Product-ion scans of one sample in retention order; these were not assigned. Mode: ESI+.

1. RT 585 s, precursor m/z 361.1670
Peak m/z	relative abundance
166.999	19
169.000	25
171.030	20
183.010	23
205.053	29
215.021	20
223.023	21
229.038	27
359.163	26
361.168	100

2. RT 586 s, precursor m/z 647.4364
Peak m/z	relative abundance
98.985	18
155.003	16
327.784	16
343.194	100
344.198	22
349.266	15
361.207	60
442.998	11
475.564	12
647.441	23

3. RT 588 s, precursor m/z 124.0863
Peak m/z	relative abundance
103.951	4
109.032	6
115.963	8
116.971	5
124.085	100

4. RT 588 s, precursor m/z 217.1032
Peak m/z	relative abundance
133.925	11
133.953	14
135.927	8
151.938	8
166.914	7
174.952	14
175.094	10
217.104	100

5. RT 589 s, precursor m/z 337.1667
Peak m/z	relative abundance
155.016	13
165.019	10
174.990	21
185.006	16
187.003	11
189.004	30
191.003	10
225.041	16
239.056	12
337.167	100

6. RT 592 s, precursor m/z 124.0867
Peak m/z	relative abundance
115.965	8
124.088	100

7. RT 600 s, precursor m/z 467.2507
Peak m/z	relative abundance
124.938	49
170.978	80
183.040	43
248.178	49
325.101	47
328.169	46
329.122	50
421.207	90
423.221	53
445.816	100

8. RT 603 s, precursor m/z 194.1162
Peak m/z	relative abundance
135.046	52
148.976	8
152.092	11
164.082	11
170.956	12
185.050	7
185.142	5
188.964	5
194.115	100

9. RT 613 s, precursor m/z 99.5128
Peak m/z	relative abundance
83.997	15
88.004	92
97.009	100
98.010	51

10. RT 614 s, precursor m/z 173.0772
Peak m/z	relative abundance
95.067	10
126.973	9
130.058	10
133.929	10
141.012	11
149.937	11
153.959	10
154.963	10
155.972	9
173.079	100

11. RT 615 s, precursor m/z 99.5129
Peak m/z	relative abundance
78.998	42
87.002	19
88.004	100
96.008	21
97.009	71
98.008	25

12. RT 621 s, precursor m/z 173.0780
Peak m/z	relative abundance
109.969	12
133.932	9
151.939	8
155.973	10
161.004	8
173.077	100

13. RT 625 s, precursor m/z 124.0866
Peak m/z	relative abundance
116.972	3
124.087	100

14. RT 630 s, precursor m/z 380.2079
Peak m/z	relative abundance
169.032	14
181.048	14
185.011	27
189.000	15
223.098	15
337.172	35
339.185	53
357.195	100
358.197	22
359.191	25

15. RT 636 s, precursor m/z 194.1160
Peak m/z	relative abundance
135.044	31
135.094	10
136.047	8
138.950	7
151.123	9
152.967	7
176.083	5
176.110	16
194.113	100

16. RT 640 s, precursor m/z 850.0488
Peak m/z	relative abundance
138.054	8
170.940	7
184.078	16
204.082	15
543.956	9
805.447	8
807.999	100
809.001	9
846.481	9
850.049	35

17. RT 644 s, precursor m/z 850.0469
Peak m/z	relative abundance
95.083	12
184.074	19
204.089	11
431.943	10
456.329	9
628.391	10
675.998	10
808.003	100
809.011	33
850.050	41

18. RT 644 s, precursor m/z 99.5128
Peak m/z	relative abundance
83.991	9
88.002	17
97.011	100
97.998	13

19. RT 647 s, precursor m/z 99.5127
Peak m/z	relative abundance
74.939	9
83.997	13
88.005	18
92.948	9
97.010	100

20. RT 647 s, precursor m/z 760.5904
Peak m/z	relative abundance
125.000	4
184.073	100
185.075	5
758.549	4
760.593	21

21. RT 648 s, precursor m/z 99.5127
Peak m/z	relative abundance
82.065	15
88.005	47
88.505	8
90.508	6
97.011	42
99.514	100

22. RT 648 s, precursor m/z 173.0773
Peak m/z	relative abundance
87.045	17
101.071	12
125.963	11
133.928	17
148.941	9
151.937	11
153.961	13
173.077	100

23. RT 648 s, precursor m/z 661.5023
Peak m/z	relative abundance
133.087	5
200.209	5
284.077	6
337.169	7
337.234	57
338.237	8
347.255	18
652.979	5
659.439	5
661.501	100

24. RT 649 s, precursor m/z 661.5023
Peak m/z	relative abundance
222.141	9
302.712	8
337.235	65
338.238	37
347.263	23
364.009	9
364.257	11
659.500	18
659.670	11
661.506	100

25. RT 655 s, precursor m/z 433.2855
Peak m/z	relative abundance
183.038	7
184.073	11
187.089	8
188.091	8
203.118	10
216.139	31
217.138	11
231.148	15
375.210	23
433.284	100

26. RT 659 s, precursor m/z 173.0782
Peak m/z	relative abundance
85.944	4
123.949	10
130.069	11
132.103	9
132.926	5
133.921	7
151.919	8
153.958	6
173.079	100

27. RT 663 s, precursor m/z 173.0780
Peak m/z	relative abundance
83.930	12
130.063	25
130.935	7
131.932	6
133.931	9
137.066	8
149.956	8
153.959	9
154.975	25
173.079	100

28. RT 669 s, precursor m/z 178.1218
Peak m/z	relative abundance
119.048	51
135.927	11
149.082	6
153.931	6
178.119	100

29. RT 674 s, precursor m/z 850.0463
Peak m/z	relative abundance
175.986	9
184.074	31
204.085	11
247.928	8
283.996	11
315.112	8
543.963	13
577.503	12
808.001	100
850.053	40

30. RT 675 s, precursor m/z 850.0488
Peak m/z	relative abundance
184.072	15
543.955	7
585.040	7
595.387	7
640.891	6
675.979	13
695.977	7
807.999	100
809.026	13
850.041	24

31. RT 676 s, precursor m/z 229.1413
Peak m/z	relative abundance
85.101	8
121.977	11
124.961	12
148.950	5
163.967	13
164.962	11
200.950	10
226.099	11
226.799	5
229.142	100

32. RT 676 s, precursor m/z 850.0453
Peak m/z	relative abundance
184.069	20
297.148	6
355.113	7
431.940	8
451.943	9
635.970	8
675.979	13
808.000	100
809.010	9
850.047	43

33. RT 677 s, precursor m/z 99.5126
Peak m/z	relative abundance
82.066	8
88.006	11
90.507	13
97.009	38
99.512	100

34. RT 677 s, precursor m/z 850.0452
Peak m/z	relative abundance
184.075	58
227.001	10
318.221	10
606.582	12
726.503	10
793.117	10
807.999	100
809.015	29
846.696	13
850.043	46

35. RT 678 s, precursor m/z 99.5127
Peak m/z	relative abundance
88.005	70
97.009	100
98.010	32

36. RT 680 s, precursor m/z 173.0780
Peak m/z	relative abundance
148.943	9
151.935	6
153.963	11
156.099	12
173.076	100

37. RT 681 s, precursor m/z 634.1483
Peak m/z	relative abundance
225.042	18
299.062	16
356.073	16
357.067	16
358.066	16
372.096	22
373.099	23
374.104	23
448.119	18
634.151	100

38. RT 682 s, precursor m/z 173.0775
Peak m/z	relative abundance
114.091	6
115.964	9
130.057	5
132.082	11
133.931	5
137.965	8
148.945	16
155.964	7
173.077	100

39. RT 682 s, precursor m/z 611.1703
Peak m/z	relative abundance
223.066	56
285.008	53
286.012	35
355.066	60
356.069	20
361.028	19
371.098	90
372.096	46
445.115	25
609.342	100

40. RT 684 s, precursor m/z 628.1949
Peak m/z	relative abundance
223.066	29
225.043	52
281.048	21
285.010	31
299.060	34
355.069	63
356.071	29
371.100	100
372.101	33
445.119	34

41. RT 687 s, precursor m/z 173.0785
Peak m/z	relative abundance
98.980	9
102.947	10
113.943	9
130.063	10
130.945	11
132.989	11
151.944	8
153.958	6
154.126	13
173.077	100

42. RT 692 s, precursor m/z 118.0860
Peak m/z	relative abundance
76.935	8
118.085	100

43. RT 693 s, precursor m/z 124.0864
Peak m/z	relative abundance
112.954	3
124.087	100

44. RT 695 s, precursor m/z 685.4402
Peak m/z	relative abundance
282.119	9
305.676	9
379.209	17
548.708	9
549.620	8
563.706	10
584.489	10
639.852	10
683.455	13
685.438	100

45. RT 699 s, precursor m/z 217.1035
Peak m/z	relative abundance
115.963	10
151.942	19
153.933	9
169.951	7
174.922	9
174.957	8
192.970	10
201.957	8
215.249	9
217.103	100

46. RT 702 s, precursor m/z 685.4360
Peak m/z	relative abundance
113.058	5
184.071	8
259.251	5
278.284	8
548.410	6
548.510	27
549.505	9
596.642	5
646.800	5
685.434	100

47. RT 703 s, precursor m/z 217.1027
Peak m/z	relative abundance
129.973	10
133.919	11
133.930	16
163.964	17
176.951	16
189.956	14
192.980	12
197.094	13
202.101	13
217.102	100

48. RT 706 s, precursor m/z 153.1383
Peak m/z	relative abundance
110.018	14
110.069	11
126.064	8
130.037	12
135.088	12
135.926	9
153.140	100

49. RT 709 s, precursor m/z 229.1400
Peak m/z	relative abundance
145.973	5
146.957	8
163.958	10
170.017	12
181.970	8
184.894	7
187.115	8
218.044	7
227.111	5
229.140	100

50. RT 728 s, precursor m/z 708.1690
Peak m/z	relative abundance
223.060	10
225.039	11
301.055	11
355.067	16
356.067	14
357.060	16
358.067	17
372.101	13
373.102	22
708.172	100

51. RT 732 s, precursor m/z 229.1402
Peak m/z	relative abundance
90.978	5
124.127	7
148.082	8
164.964	6
186.985	6
219.036	9
220.865	5
229.141	100

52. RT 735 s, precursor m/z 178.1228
Peak m/z	relative abundance
91.053	5
119.003	4
119.049	21
135.929	9
136.084	6
153.932	10
154.931	4
171.946	4
178.120	100

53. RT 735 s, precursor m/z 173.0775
Peak m/z	relative abundance
95.087	9
126.090	8
130.062	8
130.133	3
130.935	9
162.947	6
173.077	100

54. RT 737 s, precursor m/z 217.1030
Peak m/z	relative abundance
90.974	8
116.964	6
119.059	10
135.928	21
158.963	7
174.954	15
175.961	6
176.950	7
191.133	6
217.103	100

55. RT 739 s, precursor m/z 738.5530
Peak m/z	relative abundance
125.000	7
184.075	18
185.076	7
345.237	5
735.454	6
735.568	5
735.598	5
735.819	7
736.473	5
738.550	100

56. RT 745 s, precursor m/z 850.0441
Peak m/z	relative abundance
117.087	8
184.070	12
339.943	9
675.974	12
800.932	10
807.904	9
808.000	100
809.000	17
815.404	10
850.036	19

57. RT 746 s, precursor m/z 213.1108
Peak m/z	relative abundance
81.067	8
130.085	42
131.090	9
171.087	6
213.113	100

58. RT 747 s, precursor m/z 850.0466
Peak m/z	relative abundance
266.156	11
471.961	11
641.544	12
675.983	24
676.993	13
678.461	10
807.901	11
807.998	100
809.004	20
850.045	28

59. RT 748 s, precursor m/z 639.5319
Peak m/z	relative abundance
117.084	10
133.098	11
163.143	17
168.038	11
195.180	11
311.300	16
330.247	10
384.234	10
574.186	11
639.536	100

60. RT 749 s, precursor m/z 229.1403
Peak m/z	relative abundance
80.947	9
145.954	12
159.951	8
162.971	7
163.969	7
172.090	8
184.890	19
186.979	27
198.850	10
229.137	100

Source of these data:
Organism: Mus musculus
MS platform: maXis
Health: NASH, obesity
Extract: ethanol-water (9:1)
Time: 6 months
Strain: C57Bl/6
Antibiotics: none
Genotype: wild type
Treatment: high-fat diet
Material: feces
Method: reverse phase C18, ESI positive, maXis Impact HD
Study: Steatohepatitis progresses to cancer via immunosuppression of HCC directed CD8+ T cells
